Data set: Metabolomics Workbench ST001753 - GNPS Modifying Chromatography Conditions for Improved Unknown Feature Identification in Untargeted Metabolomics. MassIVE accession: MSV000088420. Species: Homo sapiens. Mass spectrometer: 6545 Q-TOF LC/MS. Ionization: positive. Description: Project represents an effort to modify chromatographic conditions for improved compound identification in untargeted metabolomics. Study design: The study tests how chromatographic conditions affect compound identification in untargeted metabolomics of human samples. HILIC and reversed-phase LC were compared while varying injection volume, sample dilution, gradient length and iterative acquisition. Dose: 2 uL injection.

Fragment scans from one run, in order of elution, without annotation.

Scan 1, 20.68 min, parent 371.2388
peakList <- data.frame(mz = c(371.2392, 89.0600, 46.0379, 45.0346, 341.1519, 194.1989, 239.1293, 177.1121, 117.0882, 89.0864, 89.1021),
  i = c(9999, 2075, 1809, 1240, 913, 908, 712, 611, 442, 173, 83))

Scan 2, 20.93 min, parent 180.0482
peakList <- data.frame(mz = c(93.0645, 121.0760, 152.1090, 67.0527, 81.0686, 120.0148, 121.1212),
  i = c(9999, 9755, 6884, 4650, 3574, 3008, 200))

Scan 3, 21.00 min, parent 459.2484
peakList <- data.frame(mz = c(45.0457, 119.0852, 46.0497, 217.9269, 363.3087, 195.0935, 359.1418, 71.0505, 333.1328, 311.1305, 379.2935, 183.0659, 270.2014, 387.1161, 89.0593, 377.2375, 332.0734, 291.1105, 329.1537),
  i = c(9999, 4309, 1330, 1044, 1026, 501, 491, 476, 431, 398, 376, 361, 319, 268, 223, 174, 159, 120, 101))

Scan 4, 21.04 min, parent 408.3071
peakList <- data.frame(mz = c(81.0184, 408.3060, 250.1724, 244.0588, 266.1719, 283.1707, 305.1117, 251.1778, 362.3046, 45.0452, 94.0241, 315.0741, 192.1337, 109.0508, 221.1766, 46.0523, 391.1651, 180.1295, 177.1623, 357.2807, 150.0843, 261.1572, 177.1129, 390.2984, 235.0952, 332.0816, 122.0550, 85.0642),
  i = c(9999, 3152, 1897, 1687, 1478, 1462, 1450, 1422, 1343, 1318, 1306, 1273, 1257, 1238, 1162, 1109, 986, 944, 937, 929, 868, 868, 838, 832, 817, 780, 699, 688))

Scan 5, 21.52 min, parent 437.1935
peakList <- data.frame(mz = c(437.1905, 210.1776, 89.0600, 272.0041, 419.1810, 194.0158, 384.3219, 426.6548, 349.2597, 267.1230, 281.1415, 210.2177, 303.0941),
  i = c(9999, 1167, 783, 707, 610, 319, 310, 213, 192, 111, 105, 105, 78))

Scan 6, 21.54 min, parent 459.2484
peakList <- data.frame(mz = c(45.0451, 119.0834, 89.0607, 135.0805, 81.0319, 46.0414, 239.1168, 219.1742, 181.0774, 240.1622, 177.1281, 385.1217, 347.2576, 284.0124, 295.1372),
  i = c(9999, 1731, 1237, 1174, 710, 567, 394, 386, 355, 271, 257, 243, 172, 147, 134))

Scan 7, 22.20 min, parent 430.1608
peakList <- data.frame(mz = c(430.1608, 45.0453, 179.9699, 283.2400, 185.1509, 293.1105, 116.0680, 87.0435, 220.1746, 103.0373, 176.0084, 310.1399, 276.2435, 394.3203, 298.1635, 412.1388, 156.9816, 311.2928, 69.8947, 363.0009, 354.2898),
  i = c(9999, 5942, 859, 620, 526, 486, 415, 347, 343, 282, 261, 257, 248, 241, 108, 102, 92, 91, 87, 81, 65))

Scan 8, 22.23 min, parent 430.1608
peakList <- data.frame(mz = c(430.1592, 45.0451, 311.2929, 162.0360, 412.1410, 135.0508, 116.0697, 87.0461, 310.1358, 378.0956, 258.0804, 395.2721, 256.3208, 46.0282, 353.1284, 298.1439, 343.1647, 293.2169, 255.0201, 176.0033, 260.1164, 185.1474),
  i = c(9999, 7782, 1018, 511, 508, 503, 380, 350, 344, 295, 276, 267, 234, 227, 203, 188, 182, 177, 95, 90, 90, 89))

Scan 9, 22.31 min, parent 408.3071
peakList <- data.frame(mz = c(81.0182, 250.1754, 45.0445, 179.1235, 391.2611, 94.0239, 408.3027, 160.0340, 278.1696, 108.0417, 288.0785, 373.0906, 221.1730, 89.0591, 222.1807, 195.1256, 163.1106, 136.0695, 374.1245, 67.0037, 178.1149, 262.1745, 251.1164, 207.1528, 266.1632, 178.1322, 109.0468, 80.9060),
  i = c(9999, 4819, 2336, 2242, 1839, 1754, 1725, 1483, 1452, 1238, 1112, 1054, 1042, 1031, 970, 939, 923, 898, 881, 878, 873, 866, 740, 735, 726, 666, 570, 499))

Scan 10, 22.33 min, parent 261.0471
peakList <- data.frame(mz = c(182.0959, 219.0930, 42.0421),
  i = c(9999, 3254, 2826))

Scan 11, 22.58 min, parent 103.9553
peakList <- data.frame(mz = c(72.0814, 60.0458, 77.0152, 87.1044, 58.0660, 77.0404),
  i = c(9999, 1705, 1503, 898, 371, 152))

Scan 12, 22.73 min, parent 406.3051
peakList <- data.frame(mz = c(266.1716, 332.2173, 290.1671, 218.1494, 318.1951, 378.2719, 205.1182, 262.1735, 150.0869, 360.3232, 292.1857, 81.0188, 370.2523, 222.1506),
  i = c(9999, 5790, 3703, 3134, 3117, 2328, 2109, 1981, 1610, 1354, 1119, 986, 299, 228))

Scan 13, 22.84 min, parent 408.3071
peakList <- data.frame(mz = c(81.0182, 94.0268, 250.1786, 178.1174, 89.0591, 408.3042, 221.1727, 253.1162, 266.1720, 123.0624, 45.0455, 150.0909, 191.0319, 45.0345, 221.1084, 234.1416, 251.1792, 136.0706, 248.0969, 164.1010, 278.2066, 237.0799, 133.0840, 294.1601, 206.1512, 311.1531, 362.2909, 157.1199),
  i = c(9999, 5273, 5239, 4465, 3318, 2773, 2722, 2141, 1927, 1412, 1290, 1262, 1224, 1161, 1029, 1026, 1008, 870, 818, 783, 701, 624, 597, 514, 441, 348, 327, 297))

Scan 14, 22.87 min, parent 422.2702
peakList <- data.frame(mz = c(45.0458, 105.0685, 82.9434, 165.0870, 164.0241, 150.9957, 175.0908, 90.9747, 64.9780, 45.0720),
  i = c(9999, 3884, 2853, 2182, 1805, 1735, 1477, 1162, 1029, 287))

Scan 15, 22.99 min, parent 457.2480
peakList <- data.frame(mz = c(457.2469, 155.0666, 123.0431, 211.0931, 135.0093, 59.0617, 438.8492, 195.1020, 226.2098, 223.0818, 321.1527, 222.1873, 45.0431, 139.0678, 337.1034, 383.1974),
  i = c(9999, 4458, 3005, 2658, 2468, 2153, 2123, 1638, 1620, 1428, 1423, 1319, 933, 887, 818, 721))

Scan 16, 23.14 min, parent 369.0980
peakList <- data.frame(mz = c(162.0493, 231.0316, 328.2108, 334.1303, 351.0757, 123.0392, 270.0776, 232.9794, 177.0118, 174.0477, 167.0811, 260.1342, 193.1440, 179.0657, 196.9806, 162.9490),
  i = c(9999, 3535, 1272, 859, 738, 586, 459, 339, 331, 297, 245, 216, 212, 196, 166, 108))

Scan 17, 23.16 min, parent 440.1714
peakList <- data.frame(mz = c(162.0502, 121.0644, 241.1566, 45.0445, 308.1673, 135.0855, 178.1121, 193.1515, 176.0138, 423.3715, 67.0518, 45.0328, 287.8347, 45.0665, 423.4185, 308.2381),
  i = c(9999, 9726, 9267, 8954, 7387, 6440, 5917, 5893, 4287, 4204, 2925, 2505, 1125, 673, 325, 276))

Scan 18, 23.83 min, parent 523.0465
peakList <- data.frame(mz = c(148.0039, 273.0180, 398.0308, 45.0445, 487.2579, 149.1335, 184.0759, 328.1999, 274.0192),
  i = c(9999, 3034, 1045, 594, 261, 249, 224, 154, 113))

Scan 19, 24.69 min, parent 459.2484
peakList <- data.frame(mz = c(45.0452, 119.0840, 187.1472, 459.2492, 74.0966, 237.1123, 214.1429, 226.0457, 135.0779, 222.1455, 211.0935, 89.0595, 139.0728, 239.1246, 177.1118, 415.2447, 441.7823, 137.0527),
  i = c(9999, 1684, 805, 685, 565, 543, 489, 455, 453, 440, 435, 418, 399, 329, 263, 202, 177, 166))

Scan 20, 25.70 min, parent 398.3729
peakList <- data.frame(mz = c(45.0456, 228.2302, 297.2033, 224.1030, 346.2769, 166.0872, 193.0859, 259.1710, 339.1690, 182.1515, 280.1835, 354.3347, 191.0040),
  i = c(9999, 1120, 1008, 951, 671, 401, 379, 377, 333, 312, 234, 230, 162))

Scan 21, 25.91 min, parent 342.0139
peakList <- data.frame(mz = c(342.0154, 210.0453, 254.0366, 62.9290, 45.0451, 285.8950, 166.0540, 194.0107, 287.8948, 295.9775, 298.0198, 177.0865, 280.0075, 230.2420, 255.0327, 51.9407, 72.0797, 295.9508, 281.0141, 102.0517, 173.0672, 145.8903, 164.2055, 283.1495, 299.0215, 315.8924),
  i = c(9999, 2379, 1492, 1230, 1222, 1042, 954, 585, 570, 569, 509, 503, 486, 432, 397, 338, 313, 217, 213, 153, 110, 104, 103, 89, 70, 60))

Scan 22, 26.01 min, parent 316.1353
peakList <- data.frame(mz = c(316.1336, 196.0925, 106.0867, 201.0601, 154.0808, 143.0279, 197.2019, 298.1232, 298.1689, 236.1209, 202.0670, 162.0901, 299.0500, 280.2578, 83.0078, 271.0486, 194.1149, 151.0385, 143.0836, 168.0618, 226.1027, 95.0104, 280.1163, 201.1018, 314.1417, 93.0679, 97.0270, 299.0839),
  i = c(9999, 8632, 5571, 4440, 3000, 2270, 1769, 1697, 1682, 1557, 1535, 1300, 1252, 1227, 1061, 1014, 912, 836, 785, 726, 572, 506, 451, 432, 282, 204, 151, 144))

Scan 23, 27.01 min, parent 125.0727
peakList <- data.frame(mz = c(84.0466, 42.0352, 125.0690, 108.0551, 96.0676, 53.0396, 43.0291, 67.0377, 44.0136, 43.0355, 83.0592, 108.0962, 44.0337),
  i = c(9999, 4416, 4355, 2937, 2541, 2312, 2207, 2145, 1684, 1413, 1274, 121, 121))

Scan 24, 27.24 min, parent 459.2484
peakList <- data.frame(mz = c(45.0452, 135.0802, 119.0844, 153.0899, 309.1912, 74.0935, 228.1944, 83.0478, 137.0532, 87.0432, 88.1119, 130.0569, 415.2062, 367.7812, 310.9247, 162.1038, 178.9869, 399.1685, 154.1694, 391.8721, 195.0999, 80.0545, 256.1999, 267.0670, 177.1122),
  i = c(9999, 1201, 1059, 494, 473, 427, 402, 376, 331, 314, 291, 272, 235, 228, 212, 185, 171, 171, 170, 168, 167, 150, 124, 118, 114))

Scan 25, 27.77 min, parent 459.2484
peakList <- data.frame(mz = c(45.0453, 119.0839, 135.0787, 123.0423, 233.1468, 418.1863, 64.9784, 401.2974, 99.0791, 155.1049, 120.0873, 82.9472, 336.1485, 57.0332, 69.0317, 127.0367, 184.0694, 214.1435, 441.8037),
  i = c(9999, 1062, 1035, 656, 656, 411, 375, 372, 335, 326, 301, 298, 265, 254, 236, 187, 122, 119, 109))

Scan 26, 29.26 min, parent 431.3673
peakList <- data.frame(mz = c(45.0450, 89.0600, 119.0839, 46.0484, 185.1531, 275.0825, 186.1592, 276.1006, 312.2951, 135.0826, 191.1812, 239.1495, 295.9269, 59.0595, 71.0840, 213.1874, 414.2382, 133.0842, 180.0910, 180.1095, 136.9829),
  i = c(9999, 3235, 3186, 2397, 1970, 1280, 1105, 1029, 762, 747, 471, 453, 396, 389, 362, 359, 356, 238, 211, 170, 100))

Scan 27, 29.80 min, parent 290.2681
peakList <- data.frame(mz = c(290.2642, 242.2476, 74.0589, 122.0814, 56.0497, 58.0647, 71.0856, 43.0546, 272.2570, 44.0494, 242.2083, 162.1045, 273.1260, 88.0757, 189.1438, 167.1079, 60.0464, 57.0719, 58.0563),
  i = c(9999, 9755, 3701, 2927, 2322, 2273, 1898, 1741, 1581, 1507, 1505, 1421, 1129, 686, 604, 538, 525, 511, 467))

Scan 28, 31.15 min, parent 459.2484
peakList <- data.frame(mz = c(45.0450, 119.0840, 46.0428, 213.0523, 74.0971, 177.1084, 350.3300, 58.0634, 229.1046, 337.2003, 147.0628, 123.1117, 333.6517, 45.0707, 73.0281, 316.1801, 214.1381),
  i = c(9999, 1954, 1312, 877, 874, 793, 757, 726, 537, 485, 282, 280, 248, 231, 225, 159, 128))

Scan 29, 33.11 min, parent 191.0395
peakList <- data.frame(mz = c(173.0296, 131.0851, 191.0404, 173.1268, 62.9788),
  i = c(9999, 7729, 7397, 2301, 2086))

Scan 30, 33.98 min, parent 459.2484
peakList <- data.frame(mz = c(45.0455, 119.0853, 135.0819, 115.0752, 441.8056, 102.0670, 136.0814, 193.1587, 249.9160, 403.2442, 339.2224, 248.9097, 227.1186, 249.9311, 459.2535, 339.0428, 324.2870),
  i = c(9999, 1876, 1149, 486, 438, 367, 339, 332, 306, 297, 279, 260, 250, 195, 173, 171, 147))
